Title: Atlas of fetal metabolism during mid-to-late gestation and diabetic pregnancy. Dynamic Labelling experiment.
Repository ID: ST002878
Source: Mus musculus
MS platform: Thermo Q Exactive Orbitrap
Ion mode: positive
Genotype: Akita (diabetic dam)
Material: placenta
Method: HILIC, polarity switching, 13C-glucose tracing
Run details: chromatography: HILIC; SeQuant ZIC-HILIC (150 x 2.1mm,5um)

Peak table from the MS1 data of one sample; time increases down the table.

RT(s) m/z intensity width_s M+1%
309 294.180 1.8e4 17 -
309 113.109 1.6e4 23 -
309 86.909 1.3e4 40 -
309 120.081 1.2e4 17 -
309 245.160 8.3e3 17 -
309 193.096 7.6e3 17 -
309 141.054 6.9e3 17 -
309 150.112 3.4e3 23 -
313 260.052 4.5e4 27 -
313 109.076 3.4e4 20 -
313 217.068 2.8e4 20 -
313 171.016 2.7e4 20 -
313 365.205 2.4e4 56 27
313 171.089 2.2e4 17 -
313 122.096 1.7e4 43 -
313 112.087 1.6e4 53 -
313 194.102 1.1e4 17 -
313 212.108 9.5e3 27 -
313 292.174 9.2e3 17 -
313 113.060 9.1e3 27 -
313 159.065 8.6e3 20 -
313 233.990 8.0e3 17 -
313 192.074 6.7e3 13 -
313 111.044 6.1e3 30 -
313 116.106 6.1e3 46 -
313 116.047 5.8e3 17 -
313 141.065 5.8e3 23 -
313 153.066 5.5e3 36 -
313 181.122 5.2e3 33 -
313 420.317 4.9e3 36 -
313 85.076 3.5e3 20 -
316 233.041 8.1e4 17 -
316 244.092 3.3e4 20 -
316 213.094 2.2e4 50 -
316 193.998 1.7e4 17 -
316 125.071 1.7e4 27 -
316 193.133 1.6e4 53 -
316 96.081 1.5e4 13 -
316 222.096 1.4e4 20 -
316 168.068 1.2e4 49 -
316 218.016 1.1e4 14 -
316 198.922 1.1e4 27 -
316 126.022 1.1e4 21 -
316 178.024 1.0e4 13 -
316 279.100 9.6e3 33 -
316 177.075 9.2e3 20 -
316 183.043 9.1e3 20 -
316 192.101 8.8e3 20 -
316 162.050 8.5e3 13 -
316 220.117 8.4e3 30 -
316 80.050 8.2e3 49 -
316 236.072 8.1e3 27 -
316 284.293 6.9e3 33 -
316 218.094 6.5e3 14 -
316 235.039 6.1e3 14 -
316 213.159 5.0e3 46 -
316 167.106 4.7e3 30 -
316 320.987 4.7e3 17 -
316 211.169 4.6e3 30 -
320 204.133 4.1e4 21 -
320 786.161 2.7e4 23 31
320 126.066 2.6e4 17 -
320 180.101 2.4e4 27 -
320 283.031 2.0e4 17 -
320 245.076 1.8e4 21 -
320 209.055 1.6e4 17 -
320 338.804 1.2e4 27 -
320 267.057 1.1e4 13 -
320 246.090 9.8e3 17 -
320 126.055 9.3e3 36 -
320 232.111 7.2e3 17 -
320 132.065 7.1e3 33 -
320 272.079 6.7e3 17 -
320 169.122 5.6e3 27 -
320 161.096 4.7e3 20 -
320 155.045 4.4e3 14 -
320 140.877 4.2e3 24 -
320 153.127 4.1e3 23 -
320 461.137 3.7e3 20 -
323 146.117 5.2e4 20 -
323 298.812 2.6e4 30 -
323 274.138 2.3e4 17 -
323 243.980 1.9e4 27 -
323 154.097 1.2e4 21 -
323 144.138 9.7e3 27 -
323 280.159 7.2e3 13 -
323 122.081 5.7e3 30 -
323 117.066 5.3e3 30 -
323 187.107 5.0e3 27 -
323 151.111 4.6e3 27 -
323 143.106 4.4e3 27 -
323 133.101 4.0e3 24 -
323 125.059 3.2e3 17 -
326 78.956 4.8e4 37 -
326 216.867 2.3e4 33 -
326 138.919 2.1e4 30 -
326 190.107 1.9e4 37 -
326 314.786 9.9e3 14 -
326 300.810 8.0e3 21 -
326 354.778 7.1e3 23 -
326 142.122 7.1e3 30 -
326 192.010 6.5e3 13 -
326 173.117 6.3e3 30 -
326 127.111 6.2e3 49 -
326 335.195 4.5e3 40 -
326 108.081 4.5e3 33 -
326 316.784 4.0e3 14 -
330 196.096 6.1e4 20 12
330 84.081 5.4e4 20 -
330 121.032 4.2e4 20 -
330 288.202 2.8e4 26 -
330 290.159 2.4e4 27 -
330 141.113 2.0e4 56 -
330 135.101 1.7e4 49 -
330 154.133 1.6e4 20 -
330 136.061 1.5e4 53 -
330 168.065 1.4e4 43 -
330 260.196 1.2e4 20 -
330 232.841 1.0e4 17 -
330 80.954 6.4e3 27 -
330 372.744 5.9e3 20 -
330 155.070 4.0e3 20 -
333 88.076 7.9e4 48 -
333 96.928 7.6e4 33 -
333 257.992 7.4e4 16 -
333 198.123 5.2e4 20 7
333 204.028 5.0e4 16 -
333 118.065 4.5e4 19 -
333 242.018 4.4e4 13 -
333 278.064 4.1e4 16 -
333 237.143 3.6e4 19 -
333 121.065 3.1e4 13 -
333 91.054 2.4e4 60 -
333 273.047 2.4e4 20 -
333 112.109 2.3e4 26 -
333 209.068 2.1e4 53 -
333 190.049 2.1e4 53 -
333 198.088 1.8e4 29 -
333 162.076 1.7e4 19 -
333 170.117 1.7e4 40 -
333 270.118 1.6e4 19 -
333 99.055 1.2e4 46 -
333 244.110 1.1e4 20 -
333 199.169 1.0e4 50 -
333 173.080 9.4e3 50 -
333 134.117 9.0e3 16 -
333 155.081 8.5e3 16 -
333 109.065 8.1e3 49 -
333 139.123 8.0e3 49 -
333 180.871 7.9e3 23 -
333 141.091 7.8e3 49 -
333 327.007 7.4e3 33 -
333 236.079 7.4e3 16 -
333 314.145 6.8e3 46 -
333 146.165 6.6e3 30 -
333 107.086 6.5e3 49 -
333 112.119 6.2e3 30 -
333 169.085 5.4e3 33 -
333 163.071 5.2e3 13 -
333 283.174 4.3e3 30 -
336 104.107 3.8e4 63 -
336 118.074 3.6e4 16 -
336 95.061 2.7e4 50 -
336 158.117 2.7e4 56 -
336 205.100 1.7e4 37 -
336 180.068 1.6e4 13 -
336 247.128 1.2e4 23 -
336 95.049 1.0e4 13 -
336 344.132 9.5e3 16 -
336 195.122 8.9e3 46 -
336 188.054 8.5e3 13 -
336 103.054 8.2e3 13 -
336 249.107 6.8e3 13 -
336 422.175 6.5e3 33 -
336 117.102 5.9e3 33 -
336 158.843 5.9e3 20 -
340 169.035 3.6e4 13 -
340 161.091 3.0e4 16 -
340 126.091 2.5e4 20 -
340 227.078 2.1e4 16 -
340 268.087 1.2e4 16 -
340 179.063 6.5e3 40 -
340 433.329 6.3e3 43 -
340 156.101 6.2e3 46 -
343 154.026 5.5e4 13 -
343 147.022 4.9e4 13 -
343 134.081 4.4e4 16 -
343 98.919 4.3e4 16 -
343 262.757 4.1e4 16 -
343 186.828 3.5e4 13 -
343 188.825 3.2e4 13 -
343 213.015 2.8e4 10 -
343 320.715 2.2e4 13 -
343 264.754 1.9e4 13 -
343 206.102 1.9e4 20 -
343 164.994 1.8e4 13 -
343 212.955 1.7e4 16 -
343 144.065 1.6e4 46 -
343 245.106 1.5e4 16 -
343 323.982 1.2e4 16 -
343 263.051 7.7e3 13 -
343 89.071 3.9e3 33 -
346 175.057 4.6e4 13 -
346 262.068 4.3e4 23 -
346 230.132 4.0e4 20 -
346 260.760 3.8e4 13 -
346 235.091 2.9e4 16 -
346 327.157 2.2e4 16 -
346 215.138 2.0e4 29 -
346 170.854 2.0e4 13 -
346 120.084 1.3e4 16 -
346 258.132 1.1e4 16 -
346 123.117 8.3e3 49 -
346 242.157 8.0e3 46 -
346 472.238 7.3e3 16 -
350 143.081 4.8e4 13 -
350 285.012 4.1e4 16 -
350 191.981 3.9e4 10 -
350 322.968 2.1e4 13 -
350 344.090 1.7e4 13 -
350 98.984 1.4e4 16 -
350 98.060 1.0e4 23 -
350 191.031 1.0e4 13 -
350 74.097 8.3e3 49 -
350 81.070 7.0e3 13 -
350 188.091 6.5e3 20 -
350 87.056 4.8e3 46 -
350 370.232 4.2e3 43 -
353 276.143 4.3e4 13 -
353 127.050 3.9e4 13 -
353 128.070 2.9e4 17 -
353 353.205 1.3e4 53 -
353 120.102 1.0e4 49 -
356 231.169 6.6e4 16 -
356 243.979 6.5e4 13 -
356 252.048 6.1e4 59 -
356 251.053 5.4e4 56 -
356 242.114 4.7e4 13 -
356 229.117 3.8e4 50 -
356 144.982 3.0e4 10 -
359 282.838 6.7e4 13 -
359 229.154 5.3e4 13 -
359 354.778 5.1e4 19 -
365 370.752 6.8e4 18 -
368 361.172 8.1e4 15 -
374 138.919 7.2e4 74 -
377 85.027 7.0e4 20 -
383 502.814 6.8e4 11 -
385 282.278 7.6e4 49 -
385 87.044 7.1e4 12 -
385 395.810 6.2e4 12 -
385 90.092 5.3e4 364 -
385 129.066 4.0e4 9 -
385 232.040 3.4e4 12 -
388 95.086 5.9e4 343 -
388 144.982 3.9e4 35 -
388 83.061 2.7e4 75 -
388 161.904 1.6e4 25 -
388 124.087 1.4e4 13 -
388 111.117 1.2e4 32 -
392 180.871 8.1e4 28 -
392 204.122 8.0e4 13 -
392 316.784 7.5e4 25 -
392 177.878 6.4e4 25 -
392 231.988 6.3e4 16 -
392 176.883 4.4e4 22 -
392 112.087 3.6e4 32 -
392 178.879 3.5e4 25 -
392 111.055 3.0e4 22 -
392 111.068 2.9e4 16 -
392 376.786 2.8e4 19 -
392 188.127 2.6e4 13 -
392 192.050 2.3e4 13 -
392 178.058 2.3e4 13 -
392 112.116 2.3e4 32 -
392 183.086 2.2e4 13 -
392 269.943 1.8e4 13 -
392 416.740 1.7e4 13 -
392 338.804 1.6e4 16 -
392 91.054 1.6e4 32 -
392 113.109 1.4e4 28 -
392 138.066 1.4e4 13 -
392 98.926 1.4e4 28 -
392 93.045 1.4e4 16 -
392 216.014 1.3e4 16 -
392 158.117 1.3e4 28 -
392 139.050 1.3e4 13 -
392 260.857 1.2e4 19 -
392 111.044 9.4e3 28 -
395 276.830 6.2e4 25 -
395 112.896 6.0e4 32 -
395 315.148 5.7e4 13 -
395 234.839 5.5e4 25 -
395 370.752 5.3e4 22 -
395 236.976 5.3e4 13 -
395 251.942 5.1e4 13 -
395 254.948 5.1e4 13 -
395 347.084 4.4e4 13 -
395 354.778 4.3e4 22 -
395 300.810 4.2e4 25 -
395 176.868 3.9e4 19 -
395 414.742 3.1e4 19 -
395 282.838 3.0e4 28 -
395 372.750 2.8e4 19 -
395 452.697 2.3e4 19 -
395 436.724 1.7e4 22 -
395 514.698 1.6e4 16 -
395 150.026 1.5e4 28 -
395 278.829 1.5e4 22 -
395 318.782 1.3e4 16 -
395 398.768 1.2e4 28 -
395 576.698 1.2e4 25 -
395 314.145 1.1e4 25 -
395 162.905 1.1e4 28 -
395 378.784 9.6e3 22 -
398 249.036 6.4e4 16 -
398 176.867 4.8e4 22 -
398 172.116 3.4e4 38 -
398 144.065 2.8e4 16 -
398 218.865 2.4e4 28 -
398 365.205 2.3e4 38 -
398 200.893 1.9e4 32 -
398 356.776 1.6e4 19 -
398 163.060 1.5e4 16 -
398 162.076 1.5e4 25 -
398 283.281 1.4e4 28 -
398 158.165 1.2e4 28 -
398 173.080 1.2e4 25 -
398 99.055 1.1e4 28 -
398 117.066 9.4e3 22 -
398 351.097 8.5e3 13 -
398 142.122 8.4e3 13 -
398 250.807 8.1e3 16 -
401 426.046 8.0e4 12 -
401 88.076 8.0e4 49 -
401 463.934 6.5e4 12 -
401 499.892 6.0e4 12 -
401 123.055 5.4e4 10 -
401 272.976 4.1e4 12 -
401 132.102 3.9e4 22 -
401 276.047 3.8e4 12 -
401 561.892 3.6e4 12 -
401 421.171 3.6e4 41 -
401 238.091 3.4e4 12 -
401 172.133 3.1e4 35 -
401 223.080 3.0e4 19 -
401 98.983 2.7e4 9 -
401 163.132 2.6e4 35 -
401 87.016 2.6e4 9 -
401 483.918 2.3e4 12 -
401 279.092 2.2e4 32 -
401 174.112 2.1e4 16 -
401 353.086 2.1e4 9 -
401 400.242 2.0e4 32 -
401 97.026 1.9e4 19 -
401 220.081 1.8e4 13 -
401 198.097 1.8e4 32 -
401 261.047 1.7e4 12 -
401 199.169 1.6e4 32 -
401 114.893 1.6e4 25 -
401 141.113 1.6e4 35 -
401 187.126 1.2e4 25 -
401 138.055 9.8e3 13 -
401 222.112 8.1e3 16 -
401 384.147 7.9e3 19 -
401 230.247 7.4e3 19 -
405 338.181 7.2e4 19 -
405 171.016 5.9e4 16 -
405 246.927 5.1e4 13 -
405 116.034 4.2e4 13 -
405 192.998 3.3e4 13 -
405 249.053 3.1e4 10 -
405 152.047 1.6e4 28 -
405 260.171 1.4e4 16 -
405 141.091 7.5e3 28 -
405 81.017 7.2e3 22 -
405 126.091 5.8e3 19 -
407 104.107 5.4e4 28 -
407 261.143 5.3e4 12 -
407 244.969 4.6e4 22 -
407 434.074 3.0e4 12 -
407 168.005 2.1e4 12 -
407 360.899 1.9e4 12 -
407 262.941 1.8e4 12 -
407 313.174 1.4e4 28 -
407 140.917 1.2e4 28 -
411 169.058 7.2e4 25 -
411 86.051 7.1e4 28 -
411 130.054 6.9e4 19 -
411 167.021 6.5e4 19 -
411 542.066 5.6e4 15 -
411 740.025 5.3e4 12 -
411 114.055 4.6e4 19 -
411 131.047 4.1e4 22 -
411 404.016 3.8e4 13 -
411 428.034 3.4e4 12 -
411 524.055 3.0e4 12 -
411 252.143 2.8e4 19 -
411 73.790 2.6e4 9 -
411 422.104 2.3e4 38 -
